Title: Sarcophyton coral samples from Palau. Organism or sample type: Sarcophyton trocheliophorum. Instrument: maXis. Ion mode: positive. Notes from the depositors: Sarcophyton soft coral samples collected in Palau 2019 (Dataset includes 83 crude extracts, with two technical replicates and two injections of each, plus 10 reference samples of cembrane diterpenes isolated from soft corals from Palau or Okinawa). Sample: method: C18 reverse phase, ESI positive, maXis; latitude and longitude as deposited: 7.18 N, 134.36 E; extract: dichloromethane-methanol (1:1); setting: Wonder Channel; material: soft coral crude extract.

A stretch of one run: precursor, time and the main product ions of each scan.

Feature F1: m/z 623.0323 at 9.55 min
mz,intensity
393.962,180
413.970,96
415.966,97
455.983,139
475.989,170
477.984,303
540.004,763
541.007,105
558.014,287
623.032,999

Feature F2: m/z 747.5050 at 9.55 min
mz,intensity
184.051,152
185.053,15
428.365,12
491.259,48
492.262,20
495.288,17
497.305,122
498.308,41
744.587,15
747.505,999

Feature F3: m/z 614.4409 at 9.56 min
mz,intensity
355.177,90
357.193,120
359.211,90
502.311,232
503.313,86
555.435,56
611.432,225
612.438,129
612.520,176
614.439,999

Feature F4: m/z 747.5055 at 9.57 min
mz,intensity
184.051,91
239.220,10
313.263,21
491.259,72
492.262,23
497.306,174
498.309,51
499.313,10
744.583,9
747.505,999

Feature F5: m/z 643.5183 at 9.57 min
mz,intensity
262.237,673
263.240,134
280.249,227
500.479,999
501.483,337
502.489,150
518.490,902
519.494,351
520.503,120
641.471,157

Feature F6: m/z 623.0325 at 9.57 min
mz,intensity
393.962,165
413.970,128
415.968,98
455.983,151
475.989,209
477.985,308
540.004,805
541.005,97
558.014,243
623.032,999

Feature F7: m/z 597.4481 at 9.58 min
mz,intensity
339.183,151
340.187,51
341.196,181
342.199,47
343.214,68
344.217,24
594.417,34
594.548,22
595.432,501
597.448,999

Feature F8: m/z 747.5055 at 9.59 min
mz,intensity
184.051,386
185.054,25
313.261,29
428.367,27
491.258,89
492.262,32
497.304,181
498.308,48
744.587,26
747.505,999

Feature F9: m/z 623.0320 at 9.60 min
mz,intensity
331.943,85
393.963,159
413.970,93
415.966,99
455.981,159
475.989,186
477.985,303
540.004,795
558.015,279
623.032,999

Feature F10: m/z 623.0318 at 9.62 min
mz,intensity
331.942,99
393.963,186
413.970,99
455.981,147
475.990,191
477.984,289
540.004,829
541.007,101
558.016,258
623.032,999

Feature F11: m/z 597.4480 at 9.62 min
mz,intensity
339.182,235
340.186,48
341.197,205
342.203,49
343.213,167
344.216,53
594.424,116
594.540,73
595.432,604
597.447,999

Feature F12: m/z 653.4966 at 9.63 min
mz,intensity
276.255,55
371.232,52
397.191,91
398.194,46
514.495,46
532.508,75
595.433,50
650.531,45
651.464,53
653.496,999

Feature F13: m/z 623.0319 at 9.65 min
mz,intensity
331.941,114
393.962,216
413.970,144
415.965,112
455.982,174
475.989,217
477.984,319
540.003,877
558.015,303
623.031,999

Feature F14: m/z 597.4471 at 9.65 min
mz,intensity
325.202,48
339.184,175
340.186,45
341.199,236
342.204,59
343.213,178
594.416,118
594.546,44
595.432,593
597.446,999

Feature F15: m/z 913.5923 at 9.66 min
mz,intensity
305.967,59
659.361,73
683.525,247
684.528,352
685.533,91
910.550,81
910.724,65
911.629,60
911.725,70
913.591,999

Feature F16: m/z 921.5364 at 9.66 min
mz,intensity
625.221,999
626.225,393
627.220,369
628.223,129
642.227,107
643.233,437
644.236,221
645.233,157
903.529,114
921.538,126

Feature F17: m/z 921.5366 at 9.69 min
mz,intensity
625.221,999
626.227,401
627.221,325
628.225,104
643.232,400
644.234,184
645.231,133
903.523,139
904.531,76
921.536,116

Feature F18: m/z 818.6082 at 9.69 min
mz,intensity
104.075,175
184.051,384
635.542,113
759.532,407
760.537,190
798.590,202
799.596,109
815.568,972
816.594,999
818.608,459

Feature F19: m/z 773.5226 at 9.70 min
mz,intensity
184.051,138
299.050,25
313.262,22
355.060,66
497.305,141
498.310,45
517.276,73
518.277,24
771.542,25
773.521,999

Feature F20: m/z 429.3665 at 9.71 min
mz,intensity
149.068,127
163.087,139
165.067,999
166.070,135
175.091,67
177.068,176
191.086,161
205.101,98
219.118,135
429.366,102

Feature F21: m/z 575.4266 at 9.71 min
mz,intensity
145.073,20
295.173,85
296.178,23
317.195,30
323.188,26
325.201,29
572.433,44
573.408,142
573.447,204
575.427,999

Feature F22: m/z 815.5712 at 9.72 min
mz,intensity
104.074,123
146.956,163
184.050,383
635.536,120
759.532,556
760.543,206
798.594,228
799.590,136
813.556,229
815.568,999

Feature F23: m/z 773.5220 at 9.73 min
mz,intensity
184.051,545
299.047,37
355.059,108
385.266,64
497.304,178
498.302,56
517.273,83
770.545,43
771.539,80
773.522,999

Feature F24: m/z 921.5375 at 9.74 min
mz,intensity
625.221,999
626.225,443
627.223,400
628.221,145
643.232,430
644.234,188
645.225,329
646.227,112
903.525,123
921.534,122

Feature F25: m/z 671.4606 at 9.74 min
mz,intensity
371.249,56
375.171,168
416.252,192
417.255,91
609.444,58
668.488,84
668.526,94
668.583,56
669.468,532
671.465,999

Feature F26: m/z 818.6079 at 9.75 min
mz,intensity
104.075,143
146.955,177
184.050,398
759.531,400
760.537,268
798.591,221
799.597,182
815.571,343
816.605,999
818.608,481

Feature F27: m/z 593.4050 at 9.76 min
mz,intensity
223.076,69
237.057,83
237.092,440
337.154,315
339.182,221
341.200,155
479.331,155
590.449,63
591.433,85
593.406,999

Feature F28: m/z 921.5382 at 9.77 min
mz,intensity
625.222,999
626.223,439
627.220,374
628.222,122
643.232,362
644.233,158
645.228,173
903.520,97
904.530,93
921.539,122

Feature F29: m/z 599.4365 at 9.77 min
mz,intensity
323.184,88
325.201,241
341.199,420
342.200,118
343.177,526
343.213,281
344.182,130
344.216,87
596.435,297
597.447,999

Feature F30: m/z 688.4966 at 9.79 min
mz,intensity
349.263,24
368.246,171
369.252,42
432.248,999
433.251,242
434.248,80
685.500,84
686.466,43
686.514,41
688.488,70

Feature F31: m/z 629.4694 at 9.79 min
mz,intensity
341.199,126
357.194,205
371.209,113
373.225,582
374.226,114
626.446,111
626.534,331
627.452,573
627.538,177
629.473,999

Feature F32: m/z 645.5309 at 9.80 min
mz,intensity
262.239,623
264.255,573
280.250,450
500.479,992
502.492,651
518.489,938
519.493,341
520.504,733
642.481,820
643.487,999

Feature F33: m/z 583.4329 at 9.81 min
mz,intensity
119.055,14
325.202,114
326.208,30
327.182,460
328.184,110
329.193,47
580.440,55
580.642,18
581.452,175
583.432,999

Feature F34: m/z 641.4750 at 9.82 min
mz,intensity
262.236,263
385.228,279
500.479,335
502.496,161
518.491,307
579.437,226
581.453,267
638.536,169
639.457,521
641.475,999

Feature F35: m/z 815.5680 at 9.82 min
mz,intensity
104.075,73
146.955,64
184.051,95
323.099,68
635.538,77
759.529,236
798.595,129
813.553,221
813.633,54
815.567,999

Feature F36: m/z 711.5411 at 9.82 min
mz,intensity
184.050,50
319.178,14
343.217,17
428.366,16
429.281,17
585.519,15
708.525,35
708.574,20
709.507,58
711.540,999

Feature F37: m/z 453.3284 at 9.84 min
mz,intensity
187.014,999
188.018,108
205.027,41
453.326,119

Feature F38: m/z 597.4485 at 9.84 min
mz,intensity
313.264,28
339.180,89
339.278,26
341.198,288
342.201,62
343.213,65
594.441,26
594.545,51
595.432,339
597.448,999

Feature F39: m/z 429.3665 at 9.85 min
mz,intensity
149.070,138
163.087,164
165.067,999
166.070,98
167.045,89
177.067,152
191.085,160
205.101,216
219.118,90
429.367,149

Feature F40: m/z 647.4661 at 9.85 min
mz,intensity
264.253,602
343.214,999
344.217,243
501.483,233
502.494,688
503.497,347
520.504,731
521.509,286
644.491,248
645.467,441

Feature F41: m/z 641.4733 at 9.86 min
mz,intensity
262.237,535
264.253,426
500.479,939
502.495,656
518.490,800
520.506,603
581.453,397
638.451,535
639.461,999
641.474,694

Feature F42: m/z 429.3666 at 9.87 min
mz,intensity
149.069,93
163.088,155
165.067,999
166.070,81
175.087,63
177.068,194
191.085,170
205.102,158
219.118,63
429.365,138

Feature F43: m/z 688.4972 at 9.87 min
mz,intensity
325.264,33
368.247,257
369.249,67
432.247,999
433.250,288
434.249,82
625.481,33
685.503,145
686.510,67
688.494,251

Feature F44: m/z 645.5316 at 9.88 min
mz,intensity
262.237,547
264.252,818
280.249,428
500.478,772
502.494,847
503.498,355
518.490,827
520.505,999
521.507,362
643.490,373

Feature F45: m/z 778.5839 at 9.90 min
mz,intensity
184.050,95
279.256,21
353.295,36
601.513,14
639.536,158
640.538,77
775.561,44
776.573,43
776.643,16
778.585,999

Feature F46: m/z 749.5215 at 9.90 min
mz,intensity
184.051,53
313.263,15
493.276,74
494.281,18
497.307,153
498.308,40
688.515,15
746.592,48
747.563,27
749.521,999

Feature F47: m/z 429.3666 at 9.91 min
mz,intensity
137.067,80
149.069,123
163.087,220
165.067,999
166.070,97
177.069,93
191.084,113
205.102,170
219.120,89
429.365,138

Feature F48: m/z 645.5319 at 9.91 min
mz,intensity
262.237,494
264.254,724
280.247,523
500.479,688
502.496,929
518.491,771
520.506,999
521.509,448
643.454,505
643.483,435

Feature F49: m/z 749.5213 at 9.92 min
mz,intensity
184.050,45
313.262,31
493.273,76
494.280,17
497.305,181
498.310,44
688.516,20
746.587,43
747.558,22
749.521,999

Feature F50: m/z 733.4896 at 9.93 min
mz,intensity
279.071,173
297.083,94
361.267,51
383.358,41
561.340,58
673.466,149
674.470,69
730.524,230
731.530,160
733.490,999

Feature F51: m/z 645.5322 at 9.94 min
mz,intensity
262.237,293
264.252,463
280.249,242
339.182,840
500.479,457
502.493,583
518.490,455
520.505,550
521.509,219
643.456,999

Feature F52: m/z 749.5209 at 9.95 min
mz,intensity
127.010,7
184.051,7
239.220,7
313.261,21
493.273,68
494.278,21
497.305,162
498.308,44
499.311,8
749.521,999

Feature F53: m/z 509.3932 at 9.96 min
mz,intensity
84.993,6
95.053,10
123.052,7
137.068,7
239.220,8
256.247,25
283.249,56
284.249,14
507.312,7
509.393,999

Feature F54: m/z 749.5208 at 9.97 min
mz,intensity
239.219,9
313.262,24
475.322,7
493.274,81
494.278,20
497.306,181
498.308,53
499.309,10
746.589,8
749.520,999

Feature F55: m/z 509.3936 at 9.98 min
mz,intensity
121.071,10
123.087,10
251.186,8
256.247,40
274.260,11
283.249,37
289.161,7
339.185,11
356.379,9
509.393,999

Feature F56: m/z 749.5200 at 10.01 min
mz,intensity
184.051,125
493.272,63
497.304,178
498.306,55
612.498,38
625.522,46
746.557,115
747.519,97
747.593,70
749.522,999

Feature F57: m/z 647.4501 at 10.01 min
mz,intensity
264.253,169
280.248,74
502.496,180
503.497,62
520.505,194
521.510,72
535.322,136
536.324,52
644.487,60
647.450,999

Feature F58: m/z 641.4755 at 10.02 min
mz,intensity
264.252,103
383.210,166
385.224,104
500.479,195
502.494,164
518.489,146
520.506,151
581.451,169
639.460,355
641.475,999

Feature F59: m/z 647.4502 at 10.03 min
mz,intensity
264.254,103
502.496,120
503.501,45
520.505,117
521.509,42
535.320,154
536.326,52
644.458,48
645.472,41
647.450,999

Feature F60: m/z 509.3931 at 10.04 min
mz,intensity
125.067,22
153.101,18
226.161,50
256.247,81
274.261,36
283.249,90
339.185,16
356.379,26
357.381,15
509.393,999

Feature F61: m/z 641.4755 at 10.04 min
mz,intensity
262.237,243
280.249,243
383.210,613
500.479,404
502.494,299
518.491,286
520.506,259
638.448,231
639.460,877
641.475,999

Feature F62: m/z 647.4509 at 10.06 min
mz,intensity
213.056,132
264.255,225
502.494,272
503.497,130
520.506,289
521.508,107
535.321,198
644.465,107
645.473,118
647.450,999

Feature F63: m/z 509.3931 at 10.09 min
mz,intensity
105.037,20
145.079,26
256.248,73
283.252,59
311.286,21
339.178,20
356.378,62
357.385,33
507.320,25
509.392,999

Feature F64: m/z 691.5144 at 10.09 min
mz,intensity
339.183,22
385.229,30
411.261,34
412.270,26
432.247,80
438.294,36
603.396,27
688.520,83
689.498,145
691.514,999

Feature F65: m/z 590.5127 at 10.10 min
mz,intensity
145.075,88
147.089,80
280.247,123
337.166,999
338.170,104
531.434,75
587.461,289
587.551,151
588.460,127
588.548,73

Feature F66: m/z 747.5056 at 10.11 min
mz,intensity
184.051,116
233.062,71
251.075,199
269.087,260
575.353,71
687.483,191
688.486,71
744.542,408
745.544,221
747.506,999

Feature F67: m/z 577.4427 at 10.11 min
mz,intensity
237.129,14
295.174,71
296.179,15
323.187,63
324.189,15
325.202,64
535.396,21
575.411,23
575.460,31
577.443,999

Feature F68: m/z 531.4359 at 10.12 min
mz,intensity
273.168,15
389.293,39
403.312,9
407.304,18
528.405,69
528.435,68
529.218,10
529.314,8
529.422,101
531.437,999

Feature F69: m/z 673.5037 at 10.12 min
mz,intensity
355.216,202
357.231,866
358.234,170
416.249,312
611.463,179
612.472,132
613.481,999
614.482,506
671.490,370
673.500,557

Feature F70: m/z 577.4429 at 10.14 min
mz,intensity
237.127,15
253.124,7
295.175,99
296.179,16
323.186,28
325.203,22
535.396,21
575.416,11
575.462,12
577.443,999

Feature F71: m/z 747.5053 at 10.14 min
mz,intensity
184.050,103
251.075,338
269.087,241
361.264,80
684.521,113
687.485,165
688.486,81
744.542,690
745.547,369
747.506,999

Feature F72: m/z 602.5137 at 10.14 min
mz,intensity
147.089,139
161.108,96
315.185,90
343.213,310
344.217,92
345.229,100
347.212,227
348.213,56
599.463,999
600.467,530

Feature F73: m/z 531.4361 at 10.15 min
mz,intensity
107.053,13
273.167,17
275.189,13
283.250,12
363.163,11
391.306,58
392.316,11
528.411,70
529.419,352
531.435,999

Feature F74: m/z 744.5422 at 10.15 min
mz,intensity
184.051,262
205.068,69
251.074,428
269.088,174
308.137,73
576.496,69
684.519,102
687.479,86
742.528,233
744.542,999

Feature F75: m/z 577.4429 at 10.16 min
mz,intensity
237.128,16
295.174,110
296.177,18
323.187,39
325.202,48
535.396,27
574.455,15
575.407,39
575.463,47
577.443,999

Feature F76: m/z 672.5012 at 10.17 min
mz,intensity
352.250,178
353.255,53
416.252,999
417.255,275
418.253,63
672.499,38

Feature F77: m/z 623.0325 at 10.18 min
mz,intensity
369.195,192
393.962,150
413.969,111
415.967,105
455.983,131
475.990,163
477.985,315
540.004,821
558.014,239
623.030,999

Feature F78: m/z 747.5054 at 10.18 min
mz,intensity
184.052,126
251.074,370
269.086,95
361.263,138
576.496,199
577.497,97
684.518,95
744.544,999
745.545,579
747.505,539

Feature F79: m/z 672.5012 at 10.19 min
mz,intensity
218.132,26
352.251,214
353.256,60
416.253,999
417.256,282
418.252,68
672.500,34

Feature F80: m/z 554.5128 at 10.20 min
mz,intensity
252.217,290
266.269,252
284.280,313
297.168,103
488.474,88
518.489,651
519.494,225
536.502,999
537.504,335
538.508,91

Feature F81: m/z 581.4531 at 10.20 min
mz,intensity
121.071,10
225.057,13
323.185,37
324.192,13
325.201,154
326.204,17
327.218,69
578.440,35
579.437,246
581.453,999

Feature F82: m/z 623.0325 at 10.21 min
mz,intensity
393.962,176
413.969,119
415.965,134
455.983,161
475.988,184
477.985,350
540.003,759
558.017,262
558.483,133
623.032,999

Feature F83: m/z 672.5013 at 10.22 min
mz,intensity
218.132,23
352.251,264
353.254,75
416.252,999
417.256,259
418.252,60
672.500,181

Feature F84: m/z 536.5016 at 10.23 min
mz,intensity
94.031,24
250.236,70
256.247,36
262.237,999
263.241,206
264.246,21
280.249,190
281.252,38
518.488,28

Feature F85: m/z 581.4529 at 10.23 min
mz,intensity
262.236,61
275.183,46
323.187,128
325.200,122
326.205,35
327.218,357
328.221,72
578.447,60
579.436,460
581.453,999

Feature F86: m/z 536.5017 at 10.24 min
mz,intensity
94.031,29
250.237,81
256.247,35
262.237,999
263.241,212
280.249,196
281.252,39
518.491,24

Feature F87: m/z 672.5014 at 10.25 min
mz,intensity
352.251,278
353.254,73
416.252,999
417.256,281
418.253,59
672.501,187

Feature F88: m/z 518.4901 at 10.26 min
mz,intensity
93.035,27
94.030,28
250.237,116
251.240,22
256.248,45
262.238,999
263.240,217
280.248,129
281.253,44
500.487,28

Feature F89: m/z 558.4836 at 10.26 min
mz,intensity
169.078,32
196.073,66
276.219,93
299.184,37
301.163,39
301.201,51
303.184,35
555.438,185
556.441,157
558.484,999

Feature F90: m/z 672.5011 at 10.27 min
mz,intensity
218.133,26
352.251,261
353.254,68
416.252,999
417.255,268
418.251,67
608.503,25
669.515,21
672.500,217

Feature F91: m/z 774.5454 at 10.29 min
mz,intensity
163.984,636
262.238,453
263.241,277
463.218,276
633.520,456
634.523,212
731.501,999
732.505,426
772.573,298
774.547,749

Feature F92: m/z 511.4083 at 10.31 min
mz,intensity
254.228,45
256.246,191
282.265,43
283.249,129
284.257,25
508.580,354
509.259,22
509.392,131
509.578,166
511.408,999

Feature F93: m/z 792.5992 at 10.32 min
mz,intensity
184.050,574
311.244,81
312.246,56
313.261,111
314.264,42
549.489,100
550.492,50
789.608,86
790.588,65
792.601,999

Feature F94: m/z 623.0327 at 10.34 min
mz,intensity
367.214,284
393.963,162
413.968,122
455.981,147
475.989,154
477.986,262
540.004,770
558.014,258
621.449,129
623.032,999

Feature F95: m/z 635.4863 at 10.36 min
mz,intensity
159.093,25
295.174,33
327.221,30
353.222,43
354.220,20
575.429,30
579.439,39
632.489,68
633.481,60
635.487,999

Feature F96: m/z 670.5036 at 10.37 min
mz,intensity
147.986,19
226.163,17
334.116,19
416.253,76
446.246,58
558.375,199
559.378,78
667.505,35
668.524,22
670.503,999

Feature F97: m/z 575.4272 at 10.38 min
mz,intensity
321.173,13
323.185,14
351.168,41
352.171,14
463.298,236
464.301,65
465.302,12
572.438,9
573.447,46
575.427,999

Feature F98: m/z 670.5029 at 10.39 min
mz,intensity
381.345,17
383.355,17
416.253,32
417.304,36
446.246,101
558.374,195
559.375,86
667.508,42
668.521,57
670.504,999

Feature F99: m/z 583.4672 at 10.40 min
mz,intensity
147.088,50
325.202,314
326.205,68
327.217,269
328.221,61
329.234,185
580.444,272
580.642,77
581.452,924
583.467,999

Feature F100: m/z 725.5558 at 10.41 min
mz,intensity
104.074,44
337.261,18
469.310,374
470.313,109
471.320,20
593.513,32
685.438,27
722.557,143
723.565,105
725.557,999

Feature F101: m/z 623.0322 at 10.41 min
mz,intensity
371.211,125
393.962,146
413.969,132
415.965,107
455.981,125
475.989,137
477.986,330
540.004,757
558.014,228
623.031,999

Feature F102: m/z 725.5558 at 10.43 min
mz,intensity
104.074,69
132.073,31
337.263,21
469.309,378
470.314,105
593.507,23
685.432,21
722.558,233
723.563,139
725.557,999

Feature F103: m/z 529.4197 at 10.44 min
mz,intensity
93.035,12
109.072,10
133.077,11
256.250,13
276.254,83
277.260,11
377.297,10
429.327,20
527.404,18
529.420,999

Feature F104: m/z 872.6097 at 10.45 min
mz,intensity
104.075,150
132.074,91
544.367,25
593.277,19
806.615,48
807.612,22
869.595,21
869.647,27
870.614,28
872.610,999

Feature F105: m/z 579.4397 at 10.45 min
mz,intensity
95.051,50
262.237,55
323.187,296
324.202,52
325.203,310
327.222,57
576.430,102
576.506,54
577.423,415
579.437,999

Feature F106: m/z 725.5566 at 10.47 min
mz,intensity
104.075,188
132.074,63
161.108,35
175.127,45
337.258,32
469.310,352
470.312,114
722.557,728
723.560,472
725.557,999

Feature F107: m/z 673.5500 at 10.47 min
mz,intensity
95.052,339
135.089,379
147.093,428
149.106,524
161.109,517
175.124,487
297.244,337
381.342,999
382.345,474
671.508,443

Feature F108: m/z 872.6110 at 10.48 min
mz,intensity
104.075,169
132.073,92
686.609,22
806.615,256
807.618,128
808.615,33
869.596,21
869.654,25
870.600,29
872.610,999

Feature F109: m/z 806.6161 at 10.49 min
mz,intensity
803.625,17
804.618,10
806.616,999

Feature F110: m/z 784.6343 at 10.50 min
mz,intensity
259.226,218
276.254,999
277.256,218
294.266,116
328.310,196
424.372,163
586.554,331
587.558,140
604.566,177
766.620,118

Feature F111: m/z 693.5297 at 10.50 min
mz,intensity
411.265,43
412.270,10
651.486,9
693.530,999

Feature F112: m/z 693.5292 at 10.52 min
mz,intensity
104.076,5
353.220,9
411.264,41
412.268,16
651.485,6
691.504,6
693.530,999

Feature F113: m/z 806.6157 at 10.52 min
mz,intensity
803.622,24
804.623,16
806.616,999

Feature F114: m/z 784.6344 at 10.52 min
mz,intensity
259.226,219
276.254,999
277.255,168
294.265,114
328.310,142
424.374,183
586.553,296
587.559,148
588.567,101
604.565,169

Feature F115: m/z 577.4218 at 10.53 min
mz,intensity
145.075,44
147.089,42
321.170,50
323.187,494
324.189,90
325.202,334
339.181,85
574.453,51
575.423,158
577.423,999

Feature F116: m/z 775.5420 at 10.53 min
mz,intensity
120.937,154
163.984,406
307.287,100
463.218,97
633.523,215
731.501,519
732.507,209
772.576,243
773.580,183
775.541,999

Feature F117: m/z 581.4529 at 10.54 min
mz,intensity
323.187,363
324.190,71
325.201,189
326.207,57
327.178,16
327.219,38
341.202,11
578.426,51
579.439,307
581.454,999

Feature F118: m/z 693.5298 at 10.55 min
mz,intensity
374.293,20
383.358,16
393.285,29
411.268,30
560.499,24
630.542,32
690.518,38
691.466,24
691.507,35
693.530,999
